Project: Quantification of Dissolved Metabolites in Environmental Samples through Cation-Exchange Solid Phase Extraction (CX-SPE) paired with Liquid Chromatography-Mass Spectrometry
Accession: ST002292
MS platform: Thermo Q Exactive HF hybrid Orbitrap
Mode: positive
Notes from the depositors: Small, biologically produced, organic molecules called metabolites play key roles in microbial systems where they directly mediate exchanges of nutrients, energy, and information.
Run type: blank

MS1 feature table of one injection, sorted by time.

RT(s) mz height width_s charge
105 105.070 6.2e4 18 -
105 247.097 6.1e4 13 -
105 220.170 5.8e4 22 -
105 193.123 5.6e4 13 -
105 290.139 5.4e4 43 -
105 288.228 5.2e4 5 -
105 290.212 5.1e4 19 -
105 150.128 5.1e4 10 -
105 264.102 5.1e4 6 -
105 282.171 4.9e4 30 -
105 133.101 4.2e4 11 -
105 337.209 4.0e4 4 -
105 229.144 3.7e4 6 -
105 336.147 3.6e4 4 -
105 235.075 6.7e4 5 -
105 123.117 5.9e4 36 -
105 242.118 5.7e4 16 -
105 218.139 4.6e4 6 -
105 324.217 4.0e4 19 -
105 136.112 3.9e4 7 -
105 135.117 3.3e4 6 -
106 91.055 1.1e5 53 -
106 289.249 9.9e4 8 -
106 175.112 5.8e4 12 -
106 201.091 5.8e4 10 -
106 170.154 5.6e4 17 -
106 240.160 5.2e4 26 -
106 137.096 4.8e4 6 -
106 179.107 4.6e4 18 -
106 252.123 4.4e4 5 -
106 119.086 4.3e4 29 -
106 281.196 4.1e4 6 -
106 222.185 3.8e4 5 -
107 220.134 1.1e5 23 -
107 294.207 1.1e5 23 -
107 234.113 1.1e5 19 -
107 218.154 1.0e5 17 -
107 208.170 9.9e4 17 -
107 179.128 9.6e4 5 -
107 237.169 9.2e4 9 -
107 177.128 8.8e4 12 -
107 216.139 8.7e4 15 -
107 213.160 8.1e4 12 -
107 159.149 8.0e4 10 -
107 155.107 7.6e4 14 -
107 288.123 6.0e4 22 -
107 230.085 5.4e4 5 -
107 121.102 5.3e4 32 -
107 210.059 5.2e4 49 -
107 431.385 4.9e4 32 -
107 207.018 4.9e4 7 -
107 230.186 4.4e4 5 -
107 102.055 4.3e4 8 -
107 234.186 3.7e4 11 -
108 202.123 1.1e5 16 -
108 230.118 9.8e4 20 -
108 260.165 9.7e4 25 -
108 250.144 9.7e4 30 -
108 95.086 7.9e4 46 -
108 177.091 7.1e4 17 -
108 267.180 7.1e4 10 -
108 268.155 5.5e4 36 -
108 280.155 5.5e4 34 -
108 97.040 4.2e4 28 -
108 98.097 4.2e4 37 -
108 264.123 4.0e4 17 -
108 328.233 3.5e4 5 -
108 157.097 3.4e4 6 -
109 168.066 1.0e5 8 -
109 195.084 9.9e4 12 -
109 288.196 7.9e4 37 -
109 209.138 6.6e4 16 -
109 165.091 5.5e4 28 -
109 254.118 4.8e4 8 -
109 314.139 4.6e4 11 -
109 268.133 4.1e4 10 -
109 169.069 4.0e4 6 -
110 218.118 1.0e5 17 -
110 204.102 1.0e5 22 -
110 231.102 9.4e4 14 -
110 117.091 8.7e4 14 -
110 196.133 7.5e4 28 -
110 292.155 6.8e4 25 -
110 390.286 6.6e4 9 -
110 296.171 5.5e4 4 -
110 228.102 5.2e4 14 -
110 370.963 4.9e4 26 -
110 252.207 4.7e4 8 -
110 381.204 4.6e4 7 -
110 186.092 4.5e4 9 -
111 208.097 1.0e5 10 -
111 136.076 9.6e4 8 -
111 230.248 8.9e4 27 -
111 382.441 8.0e4 25 -
111 290.269 7.8e4 40 -
111 367.210 4.7e4 8 -
111 367.332 4.7e4 6 -
112 154.123 1.2e5 21 -
112 155.053 9.1e4 6 -
112 371.228 8.8e4 10 -
112 236.129 8.4e4 33 -
112 252.160 7.5e4 32 -
112 223.154 6.6e4 15 -
112 152.128 5.4e4 5 -
112 145.134 5.4e4 14 -
112 161.096 5.4e4 17 -
112 237.196 4.6e4 10 -
112 267.102 3.6e4 18 -
113 136.087 1.1e5 12 -
113 216.102 1.1e5 14 -
113 265.165 8.9e4 8 -
113 159.113 7.5e4 6 -
113 403.281 6.5e4 6 -
113 154.098 6.2e4 8 -
113 200.107 5.6e4 6 -
113 268.191 4.5e4 13 -
113 242.139 4.3e4 12 -
113 258.170 3.9e4 5 -
113 258.113 3.9e4 20 -
114 175.076 8.0e4 22 -
114 157.134 6.9e4 9 -
114 202.217 6.5e4 16 -
114 229.032 5.2e4 6 -
114 156.081 5.2e4 6 -
115 253.165 9.1e4 10 -
115 193.134 8.2e4 130 -
115 271.097 6.6e4 11 -
115 187.080 6.4e4 4 -
115 134.090 6.2e4 11 -
115 335.197 6.2e4 6 -
115 134.097 5.4e4 19 -
115 445.384 4.4e4 29 -
115 108.081 4.4e4 36 -
115 137.096 4.2e4 12 -
115 137.108 3.6e4 11 -
115 88.051 2.9e4 10 -
116 288.228 6.2e4 5 -
116 115.076 4.4e4 5 -
116 105.070 4.2e4 16 -
117 169.134 6.1e4 9 -
117 484.179 4.7e4 8 -
117 121.029 4.6e4 13 -
117 490.287 4.5e4 7 -
117 328.233 9.4e4 7 -
117 467.153 7.4e4 11 -
117 141.037 6.8e4 6 -
117 316.064 6.7e4 8 -
117 301.285 6.0e4 17 -
117 292.015 4.5e4 23 -
117 95.050 4.4e4 22 -
118 320.186 7.1e4 32 -
118 270.113 6.9e4 11 -
118 179.128 6.0e4 6 -
119 154.050 1.1e5 10 -
119 192.160 1.0e5 8 -
119 143.107 9.6e4 6 -
119 131.118 5.4e4 12 -
119 401.248 4.1e4 24 -
119 240.233 3.6e4 9 -
119 261.160 3.0e4 8 -
120 208.080 7.9e4 11 -
120 130.065 7.7e4 9 -
120 120.081 5.8e4 17 -
120 394.234 5.7e4 20 -
120 125.096 5.4e4 13 -
120 454.348 5.2e4 15 -
120 254.176 4.7e4 17 -
120 203.071 3.8e4 8 -
120 348.217 3.8e4 8 -
120 264.123 3.6e4 8 -
120 336.327 3.2e4 13 -
121 286.012 1.1e5 6 -
121 221.081 3.2e4 5 -
121 280.097 3.2e4 4 -
122 257.153 1.1e5 17 -
122 139.087 1.1e5 21 -
122 248.186 1.1e5 6 -
122 446.260 8.4e4 7 -
122 185.118 7.7e4 10 -
122 341.104 5.9e4 141 -
122 261.131 5.0e4 6 -
122 442.275 4.6e4 21 -
122 202.144 4.5e4 8 -
122 85.065 4.4e4 7 -
122 396.395 4.2e4 23 -
122 112.051 4.1e4 13 -
122 251.991 3.8e4 18 -
122 316.176 3.7e4 6 -
122 355.935 3.5e4 14 -
123 269.035 7.0e4 217 -
123 177.103 6.2e4 12 -
123 667.162 4.7e4 6 -
123 272.144 4.3e4 15 -
123 159.092 4.1e4 7 -
123 297.202 4.0e4 4 -
123 195.113 3.7e4 11 -
123 73.066 3.5e4 10 -
123 191.118 3.4e4 12 -
123 345.181 3.1e4 12 -
124 233.129 6.6e4 12 -
